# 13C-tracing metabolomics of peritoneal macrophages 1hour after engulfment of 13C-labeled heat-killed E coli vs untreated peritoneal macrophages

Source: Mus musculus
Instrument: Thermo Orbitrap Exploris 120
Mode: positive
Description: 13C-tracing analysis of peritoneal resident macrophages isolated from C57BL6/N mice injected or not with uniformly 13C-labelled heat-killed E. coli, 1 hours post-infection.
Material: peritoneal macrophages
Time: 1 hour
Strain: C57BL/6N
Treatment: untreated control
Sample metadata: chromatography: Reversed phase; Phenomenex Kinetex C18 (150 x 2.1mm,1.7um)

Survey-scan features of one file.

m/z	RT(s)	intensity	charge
295.932	36	3.6e5	-
112.896	36	3.6e5	-
305.001	36	3.1e5	-
222.868	36	2.7e5	-
408.084	36	2.3e5	-
133.061	36	2.3e5	-
240.860	36	2.0e5	-
155.043	36	1.8e5	-
430.067	36	1.8e5	-
164.128	36	1.7e5	-
257.949	36	1.7e5	-
196.878	36	1.4e5	-
214.969	36	1.4e5	-
76.039	36	1.3e5	-
403.029	36	1.3e5	-
193.983	36	1.1e5	-
305.949	36	1.1e5	-
120.966	36	1.0e5	-
257.074	36	1.0e5	-
332.987	36	9.8e4	-
258.110	37	1.3e6	-
147.076	37	1.2e6	-
316.982	37	1.2e6	-
222.889	37	1.2e6	-
163.978	37	6.3e5	-
178.009	37	6.1e5	-
203.150	37	6.0e5	-
229.941	37	6.0e5	-
169.058	37	5.8e5	-
243.918	37	4.9e5	-
238.863	37	4.9e5	-
150.000	37	4.1e5	-
224.886	37	3.9e5	-
119.085	37	2.6e5	-
349.900	37	1.9e5	-
376.938	37	1.8e5	-
325.005	37	1.8e5	-
271.965	37	1.7e5	-
311.927	37	1.6e5	-
390.915	37	1.4e5	-
494.900	37	1.2e5	-
108.084	37	1.1e5	-
164.029	37	9.6e4	-
516.882	37	9.2e4	-
371.882	37	9.0e4	-
248.197	37	7.7e5	-
192.024	37	7.2e5	1
295.000	37	6.8e5	-
305.919	37	4.9e5	-
142.026	37	4.6e5	-
114.066	37	4.1e5	-
436.941	37	4.0e5	-
283.019	37	3.8e5	-
214.006	37	3.6e5	-
414.960	37	3.1e5	-
332.956	37	3.0e5	-
120.066	37	2.8e5	-
420.015	37	2.4e5	-
284.889	37	2.0e5	-
441.997	37	2.0e5	-
339.021	37	2.0e5	-
110.027	37	1.8e5	-
320.866	37	1.7e5	-
311.983	37	1.6e5	-
463.979	37	1.5e5	-
297.967	37	1.4e5	-
333.965	37	1.2e5	-
452.915	37	1.1e5	-
207.998	37	1.1e5	-
318.978	37	1.0e5	-
176.103	37	9.2e4	-
291.941	37	8.6e4	-
253.008	37	8.6e4	-
365.874	37	8.0e4	-
151.071	37	7.3e4	-
489.844	37	7.0e4	-
108.012	37	6.1e4	-
409.904	37	5.2e5	-
205.068	37	4.4e5	-
251.037	37	4.1e5	-
392.977	37	3.6e5	-
255.098	37	2.0e5	-
425.877	37	2.0e5	-
267.963	37	1.6e5	-
398.033	37	1.4e5	-
556.900	37	1.3e5	-
273.019	37	1.2e5	-
431.885	37	1.1e5	-
192.987	37	9.2e4	-
467.862	37	9.2e4	-
300.863	37	9.1e4	-
534.919	37	8.7e4	-
88.039	37	7.9e4	-
336.839	37	7.9e4	-
187.144	37	7.4e4	-
322.863	37	6.0e4	-
262.907	37	1.2e6	-
203.053	37	1.1e6	1
277.176	37	9.3e5	-
158.922	37	4.4e5	-
278.881	37	3.1e5	-
323.011	37	2.9e5	-
387.922	37	2.5e5	-
382.866	37	2.4e5	-
140.068	37	2.2e5	-
240.925	37	2.1e5	-
87.081	37	2.1e5	-
365.940	37	1.5e5	-
365.105	37	1.5e5	-
143.988	37	1.4e5	-
529.862	37	1.0e5	-
398.840	37	1.0e5	-
404.848	37	9.0e4	-
113.000	37	7.2e4	-
84.081	38	1.0e6	1
184.073	38	9.2e5	-
122.027	38	6.9e5	-
101.096	38	1.3e5	-
114.074	38	7.0e4	-
664.117	38	8.8e5	-
370.052	38	8.4e5	-
324.059	38	3.0e5	-
217.082	38	3.0e5	-
121.088	38	2.8e5	-
347.025	38	1.8e5	-
346.041	38	1.0e5	-
138.055	38	9.4e4	-
191.103	38	8.2e4	-
247.042	38	9.9e5	-
219.134	38	8.4e5	-
144.102	38	6.1e5	-
346.047	38	5.9e5	-
74.096	38	5.5e5	-
161.128	38	4.4e5	-
309.089	38	3.7e5	-
457.169	38	3.6e5	-
384.772	38	3.6e5	-
263.160	38	3.6e5	-
179.048	38	3.4e5	-
176.055	38	3.2e5	-
349.054	38	3.1e5	-
246.145	38	3.1e5	-
294.861	38	2.9e5	-
243.183	38	2.9e5	-
216.170	38	2.6e5	-
175.108	38	2.6e5	-
307.083	38	2.5e5	-
325.043	38	2.5e5	-
205.118	38	2.2e5	-
364.065	38	2.1e5	-
477.070	38	2.0e5	-
176.128	38	1.9e5	-
186.106	38	1.9e5	-
338.075	38	1.8e5	-
374.037	38	1.7e5	-
161.092	38	1.6e5	-
681.498	38	1.2e5	-
131.118	38	1.1e5	-
574.095	38	9.4e4	-
331.070	38	7.2e4	-
221.003	38	6.4e4	-
145.050	38	6.2e4	-
182.081	39	1.2e6	1
241.155	39	1.2e6	-
173.078	39	1.2e6	-
123.055	39	1.1e6	1
217.105	39	9.0e5	-
261.058	39	9.0e5	1
166.086	39	8.7e5	1
352.055	39	8.6e5	1
130.050	39	8.6e5	-
86.097	39	7.7e5	-
268.104	39	6.9e5	-
194.118	39	6.8e5	-
108.081	39	6.6e5	-
198.160	39	6.5e5	-
233.149	39	6.5e5	-
229.155	39	6.3e5	-
794.413	39	6.3e5	-
189.123	39	6.0e5	-
203.139	39	5.5e5	-
794.245	39	5.2e5	3
123.103	39	5.0e5	-
681.069	39	4.9e5	-
139.050	39	4.8e5	-
138.122	39	4.6e5	-
246.181	39	4.6e5	-
158.118	39	4.4e5	-
681.212	39	4.0e5	-
150.058	39	3.9e5	-
288.203	39	3.5e5	-
172.977	39	3.4e5	-
217.155	39	3.2e5	-
171.149	39	3.1e5	-
450.032	39	3.0e5	-
215.016	39	2.9e5	-
175.119	39	2.8e5	-
231.084	39	2.6e5	-
192.138	39	2.5e5	-
275.110	39	2.4e5	-
